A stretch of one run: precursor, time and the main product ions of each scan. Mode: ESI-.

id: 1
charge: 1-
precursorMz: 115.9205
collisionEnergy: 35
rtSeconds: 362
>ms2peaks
59.9495 5
74.0245 7
97.9310 6
99.9255 100
115.9204 75

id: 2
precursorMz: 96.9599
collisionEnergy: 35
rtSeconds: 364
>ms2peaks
78.9587 30
79.9571 48
96.9598 100

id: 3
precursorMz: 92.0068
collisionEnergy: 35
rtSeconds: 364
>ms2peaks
61.4154 89
63.6878 100
64.8720 88
72.9284 90
74.9100 83
80.7639 96
81.7281 98

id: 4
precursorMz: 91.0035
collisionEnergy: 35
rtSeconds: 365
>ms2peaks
58.8101 100
73.5736 88
75.5664 85

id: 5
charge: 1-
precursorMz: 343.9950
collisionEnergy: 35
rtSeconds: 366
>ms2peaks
78.9588 20
99.1037 16
104.9450 21
141.9597 20
156.9829 37
184.9414 35
197.9486 17
200.9726 47
203.9604 18
212.0251 54
245.9945 26
256.0150 43
300.0052 100
343.9951 80

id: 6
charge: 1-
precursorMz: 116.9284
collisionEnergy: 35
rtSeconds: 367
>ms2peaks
73.0292 7
99.9255 100
116.9282 84

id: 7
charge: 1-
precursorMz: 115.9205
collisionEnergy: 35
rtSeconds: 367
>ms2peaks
74.0245 7
97.9310 9
99.8888 5
99.9255 100
115.9204 67

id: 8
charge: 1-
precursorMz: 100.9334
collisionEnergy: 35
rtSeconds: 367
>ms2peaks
52.1519 57
54.5381 52
56.8008 56
76.0940 61
83.9307 82
86.7779 66
100.9333 100

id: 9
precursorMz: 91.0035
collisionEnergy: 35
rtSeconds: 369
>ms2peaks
59.9943 83
74.6352 85
85.8022 100

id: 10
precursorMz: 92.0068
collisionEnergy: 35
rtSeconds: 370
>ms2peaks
51.0377 78
52.5596 88
54.3151 85
57.5653 90
58.6665 80
73.5593 83
86.6579 94
87.8125 100
88.1003 77

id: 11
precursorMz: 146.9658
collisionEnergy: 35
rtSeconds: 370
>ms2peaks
61.9881 100
101.0242 4
102.9318 4

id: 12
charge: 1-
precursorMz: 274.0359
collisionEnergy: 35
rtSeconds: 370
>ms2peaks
50.0178 14
61.9880 100
68.8955 14
86.0591 15
86.1214 19
90.0345 31
134.0246 23
149.9724 24
149.9812 34
149.9898 35
149.9986 25
150.0078 22
150.0163 14
230.0325 15

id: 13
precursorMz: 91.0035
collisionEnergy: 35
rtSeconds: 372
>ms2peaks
50.1137 86
51.7405 92
57.8064 98
58.7994 95
64.3449 96
83.4238 100
89.1677 97

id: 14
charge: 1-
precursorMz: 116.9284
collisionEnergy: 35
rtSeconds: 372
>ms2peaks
73.0292 7
99.9255 100
116.9282 79

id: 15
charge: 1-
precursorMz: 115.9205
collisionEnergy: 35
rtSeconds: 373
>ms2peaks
94.0727 5
97.9310 7
99.9255 100
115.9204 73

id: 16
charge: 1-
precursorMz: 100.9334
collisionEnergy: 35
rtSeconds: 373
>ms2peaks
51.1381 29
57.4774 32
57.6807 29
58.8615 34
67.1326 33
76.3457 33
80.6665 38
83.9307 34
100.9333 100

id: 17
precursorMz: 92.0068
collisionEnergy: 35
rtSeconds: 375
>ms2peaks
51.1103 100
51.1938 80
52.1873 83
52.2547 82
54.6934 89
55.2894 83
56.9522 98
60.2084 80
74.6940 83
78.1043 94
78.1193 90

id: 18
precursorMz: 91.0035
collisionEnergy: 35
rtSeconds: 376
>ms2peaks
55.1556 93
63.4369 100
72.3771 88
73.3544 88
75.9625 85
80.9865 92

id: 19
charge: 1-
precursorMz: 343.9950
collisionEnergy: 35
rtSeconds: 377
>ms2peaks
156.9830 21
183.9937 30
184.9411 28
200.1696 18
200.9727 40
203.9599 26
212.0253 72
245.9941 27
256.0149 56
300.0051 92
334.8745 18
343.9945 100

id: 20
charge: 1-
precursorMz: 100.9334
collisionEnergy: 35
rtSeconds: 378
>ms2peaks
50.2989 53
57.0344 71
61.6066 48
67.3694 53
83.9307 78
87.5051 55
94.2748 54
100.9335 100

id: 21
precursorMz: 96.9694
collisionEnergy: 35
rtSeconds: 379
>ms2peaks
78.9588 55
79.9571 100

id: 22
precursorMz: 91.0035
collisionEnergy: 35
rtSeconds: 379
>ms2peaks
73.4924 100
88.4417 96

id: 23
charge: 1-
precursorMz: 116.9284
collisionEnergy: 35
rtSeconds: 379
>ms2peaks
73.0292 8
99.9255 100
116.9282 80

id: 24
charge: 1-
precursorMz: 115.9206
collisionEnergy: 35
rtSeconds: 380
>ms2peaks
50.5308 7
56.5375 7
81.9076 8
98.6431 7
99.9255 100
115.9204 76

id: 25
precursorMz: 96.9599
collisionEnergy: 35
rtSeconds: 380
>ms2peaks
78.9587 22
79.9571 45
96.9598 100

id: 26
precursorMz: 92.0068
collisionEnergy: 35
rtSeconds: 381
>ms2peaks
51.6538 78
53.0018 95
54.9656 77
55.7642 77
59.4812 100
62.1261 81
64.8378 100
70.9145 87
81.7233 94

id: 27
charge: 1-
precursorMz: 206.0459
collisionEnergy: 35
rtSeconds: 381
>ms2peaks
149.9569 26
149.9641 22
149.9733 44
149.9816 40
149.9906 41
149.9993 22
150.0082 27
162.0558 100

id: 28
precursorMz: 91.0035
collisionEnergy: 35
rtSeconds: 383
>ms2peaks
53.8068 100
60.2716 95
79.1775 86
88.9807 90

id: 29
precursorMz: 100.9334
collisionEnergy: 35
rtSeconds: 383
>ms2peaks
57.0342 51
60.6618 42
69.1566 48
69.6976 38
71.3162 40
77.3619 46
86.9234 47
100.9334 100

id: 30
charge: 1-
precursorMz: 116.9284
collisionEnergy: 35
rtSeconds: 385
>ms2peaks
73.0292 6
99.9255 100
116.9282 87

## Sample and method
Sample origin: Homo sapiens
Mass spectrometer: Thermo Fusion Tribrid Orbitrap
Sample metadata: material: colon biopsy; treatment: after FMT-AID; clinical group: ulcerative colitis; chromatography: Reversed phase; ACQUITY UPLC CSH C18 (100 x 1 mm, 1.7 um); factor: Post-FMT
Study: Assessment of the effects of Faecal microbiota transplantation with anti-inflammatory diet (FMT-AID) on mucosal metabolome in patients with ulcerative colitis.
